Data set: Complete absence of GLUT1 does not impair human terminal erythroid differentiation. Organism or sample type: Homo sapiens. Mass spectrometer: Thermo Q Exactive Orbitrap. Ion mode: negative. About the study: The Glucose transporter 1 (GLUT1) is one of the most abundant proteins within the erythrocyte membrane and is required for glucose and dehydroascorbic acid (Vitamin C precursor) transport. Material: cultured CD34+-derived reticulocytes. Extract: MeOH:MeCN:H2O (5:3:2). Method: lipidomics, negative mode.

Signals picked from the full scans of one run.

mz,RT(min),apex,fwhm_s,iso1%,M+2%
207.1135,3.90,1.6e4,2,-,-
459.2246,3.90,1.5e4,3,-,-
716.6138,3.90,1.1e5,19,35,-
279.0642,3.91,5.0e4,65,-,-
478.2167,3.91,1.8e4,14,-,-
277.0671,3.92,1.4e5,65,-,-
703.7349,3.92,3.3e4,5,-,-
691.5658,3.92,3.0e4,16,-,-
787.6747,3.92,2.6e4,18,-,-
221.0668,3.92,2.3e4,70,-,-
411.3485,3.92,2.0e4,24,-,-
362.2867,3.92,1.8e4,12,-,-
288.1822,3.92,1.4e4,3,-,-
927.9492,3.92,2.6e4,5,-,-
299.2230,3.92,1.7e4,3,-,-
373.3147,3.92,1.6e4,2,-,-
259.0824,3.93,1.9e4,7,-,-
183.0041,3.93,1.9e4,9,-,-
317.1246,3.93,1.6e4,3,-,-
174.1128,3.93,1.6e4,4,-,-
326.1881,3.94,3.5e4,67,-,-
163.0869,3.94,1.9e4,4,-,-
355.1769,3.94,1.7e4,15,-,-
183.1384,3.94,1.7e4,6,-,-
185.0925,3.94,1.7e4,5,-,-
181.0711,3.94,1.6e4,7,-,-
343.1774,3.94,2.1e4,11,-,-
928.9528,3.94,1.8e4,3,-,-
220.9957,3.94,1.6e4,3,-,-
205.0902,3.95,3.1e4,68,-,-
215.1649,3.95,2.4e4,69,-,-
179.0739,3.95,2.3e4,60,-,-
490.2533,3.95,1.9e4,12,-,-
141.0910,3.95,1.6e4,4,-,-
128.0342,3.95,1.5e4,3,-,-
773.6348,3.96,3.5e4,23,66,-
373.0939,3.96,3.2e4,61,-,-
717.7501,3.96,2.8e4,5,-,-
330.2922,3.96,1.9e4,8,-,-
167.0706,3.96,1.9e4,18,-,-
209.0852,3.97,3.5e4,66,-,-
848.6679,3.97,2.1e4,14,-,-
299.0444,3.97,2.0e4,29,-,-
193.0863,3.97,1.6e4,4,-,-
453.3957,3.97,1.6e4,5,-,-
785.6713,3.98,8.6e4,19,65,-
534.3549,3.98,2.3e4,63,-,-
362.0452,3.98,2.2e4,31,-,-
821.6489,3.98,2.1e4,9,-,-
156.0657,3.98,1.6e4,6,-,-
291.1605,3.98,1.6e4,3,-,-
968.1950,3.98,1.4e4,3,-,-
413.2188,3.99,2.0e4,6,-,-
269.1398,3.99,2.0e4,23,-,-
325.3115,3.99,1.8e4,4,-,-
241.0565,3.99,1.5e4,4,-,-
150.0551,3.99,1.5e4,9,-,-
173.0924,3.99,3.2e4,47,-,-
145.8645,3.99,2.7e4,29,-,-
745.7819,3.99,2.4e4,4,-,-
467.1238,3.99,2.4e4,57,-,-
286.1665,3.99,2.1e4,5,-,-
197.1291,3.99,1.7e4,3,-,-
243.9678,3.99,1.5e4,4,-,-
366.1662,3.99,1.3e4,4,-,-
165.0582,4.00,3.7e4,66,-,-
969.9965,4.00,1.9e4,3,-,-
213.9635,4.00,1.7e4,16,-,-
317.1246,4.01,1.7e4,9,-,-
371.0970,4.01,4.4e4,62,-,-
761.3912,4.01,2.0e4,23,-,-
298.2471,4.01,1.8e4,2,-,-
207.1135,4.02,1.7e4,3,-,-
195.1385,4.02,1.7e4,10,-,-
341.1609,4.02,1.5e4,4,-,-
411.3484,4.02,2.0e4,42,-,-
759.7966,4.02,2.0e4,3,-,-
695.3003,4.02,1.7e4,8,-,-
489.2500,4.03,5.2e4,74,-,-
650.1401,4.03,2.0e4,25,-,-
348.0720,4.03,1.8e4,9,-,-
145.8645,4.04,3.2e4,5,-,-
859.7082,4.04,2.7e4,24,70,-
1159.1705,4.04,2.7e4,67,-,-
561.1537,4.04,1.6e4,14,-,-
337.0229,4.04,1.5e4,3,-,-
128.0342,4.04,1.5e4,8,-,-
266.1517,4.05,2.0e4,59,-,-
519.3910,4.05,1.8e4,9,-,-
231.0869,4.05,1.7e4,8,-,-
299.2232,4.05,1.7e4,2,-,-
161.0994,4.05,1.6e4,3,-,-
237.0917,4.05,1.5e4,8,-,-
431.2291,4.05,2.7e4,69,-,-
241.1445,4.06,3.0e4,75,-,-
423.3850,4.06,2.0e4,14,-,-
179.9547,4.06,1.7e4,4,-,-
207.0697,4.06,1.7e4,11,-,-
141.0910,4.06,1.5e4,5,-,-
131.0703,4.07,2.0e4,24,-,-
